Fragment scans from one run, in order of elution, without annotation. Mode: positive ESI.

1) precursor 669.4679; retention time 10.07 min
# mz, norm. int. (%)
90.9774, 3
158.9638, 4
173.1538, 2
226.9484, 10
283.2619, 4
311.2946, 7
669.4653, 100

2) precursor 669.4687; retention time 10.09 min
# mz, norm. int. (%)
90.9769, 3
148.9976, 2
158.9633, 3
173.1524, 2
226.9498, 7
283.2614, 7
311.2934, 9
667.9471, 3
669.4680, 100

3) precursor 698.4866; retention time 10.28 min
# mz, norm. int. (%)
158.9623, 9
226.9525, 11
311.2937, 8
312.2896, 3
696.6495, 5
698.4893, 100

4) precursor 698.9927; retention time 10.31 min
# mz, norm. int. (%)
158.9652, 5
226.9491, 12
311.2965, 7
312.2987, 6
696.6525, 4
697.1290, 3
697.4661, 4
698.9894, 100

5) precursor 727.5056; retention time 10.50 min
# mz, norm. int. (%)
148.9992, 5
158.9641, 5
216.9216, 5
226.9505, 8
725.4995, 6
725.5405, 6
727.5096, 100

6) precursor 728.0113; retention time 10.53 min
# mz, norm. int. (%)
158.9640, 4
216.9200, 7
226.9519, 10
265.9615, 4
400.2792, 4
685.4410, 6
725.5130, 4
726.1167, 4
728.0108, 100

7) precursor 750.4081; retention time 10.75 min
# mz, norm. int. (%)
709.3812, 100
710.3842, 46
711.3821, 55
712.3853, 21

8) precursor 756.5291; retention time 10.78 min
# mz, norm. int. (%)
184.0723, 36
216.9192, 6
226.9510, 17
420.8805, 4
711.3791, 15
712.3871, 100
713.3893, 32
714.3946, 5
756.5295, 49

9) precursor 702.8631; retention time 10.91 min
# mz, norm. int. (%)
90.9784, 6
129.9879, 9
158.9640, 28
226.9503, 100
227.9527, 4
265.9637, 10
294.9407, 5
362.9254, 11

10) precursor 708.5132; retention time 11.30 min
# mz, norm. int. (%)
129.9876, 6
226.9537, 10
243.9422, 5
265.9617, 9
439.2054, 15
440.2071, 5
495.2670, 75
496.2699, 23
551.3271, 93
552.3346, 32
553.3346, 6
607.3912, 100
608.3936, 48
609.3976, 11
663.4540, 84
664.4592, 36
665.4529, 8
708.5181, 5

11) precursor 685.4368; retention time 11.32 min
# mz, norm. int. (%)
685.4367, 100

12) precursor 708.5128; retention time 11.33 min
# mz, norm. int. (%)
129.9880, 6
226.9511, 12
265.9615, 13
439.2036, 10
495.2676, 63
496.2724, 25
551.3298, 100
552.3309, 41
553.3354, 8
607.3903, 96
608.3937, 42
609.4013, 11
663.4536, 95
664.4556, 45
665.4587, 14
708.5106, 4

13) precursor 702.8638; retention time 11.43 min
# mz, norm. int. (%)
90.9775, 10
158.9641, 29
226.9505, 100
227.9530, 7
265.9635, 9
294.9409, 6
362.9257, 16

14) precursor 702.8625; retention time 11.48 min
# mz, norm. int. (%)
90.9785, 5
158.9640, 22
226.9502, 100
265.9614, 7
294.9381, 9
339.2857, 7
362.9247, 11
430.9122, 5

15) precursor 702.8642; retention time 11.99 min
# mz, norm. int. (%)
90.9779, 5
158.9645, 23
226.9503, 100
227.9529, 4
265.9569, 4
294.9393, 7
339.2882, 9
362.9243, 15
430.9147, 7

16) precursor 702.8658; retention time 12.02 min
# mz, norm. int. (%)
90.9780, 8
158.9644, 22
226.9507, 100
227.9545, 5
265.9610, 4
294.9364, 7
339.2872, 10
362.9243, 15
430.9126, 6

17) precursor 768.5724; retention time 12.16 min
# mz, norm. int. (%)
146.9813, 10
158.9637, 13
164.0096, 8
184.0731, 14
195.0032, 5
226.9507, 100
294.9381, 7
362.9254, 25
430.9127, 17
625.5195, 5
709.5127, 9
710.5167, 6

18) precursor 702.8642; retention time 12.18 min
# mz, norm. int. (%)
90.9778, 7
158.9643, 22
226.9510, 100
362.9256, 14
430.9125, 6

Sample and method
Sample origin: Mus musculus
Mass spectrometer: impact
Study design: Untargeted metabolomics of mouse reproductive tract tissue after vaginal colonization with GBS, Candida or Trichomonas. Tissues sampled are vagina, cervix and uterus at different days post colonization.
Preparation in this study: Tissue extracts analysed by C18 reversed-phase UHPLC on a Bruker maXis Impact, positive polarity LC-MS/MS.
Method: C18 RP-UHPLC positive maXis Impact
Material: vagina
Treatment: GBS colonization
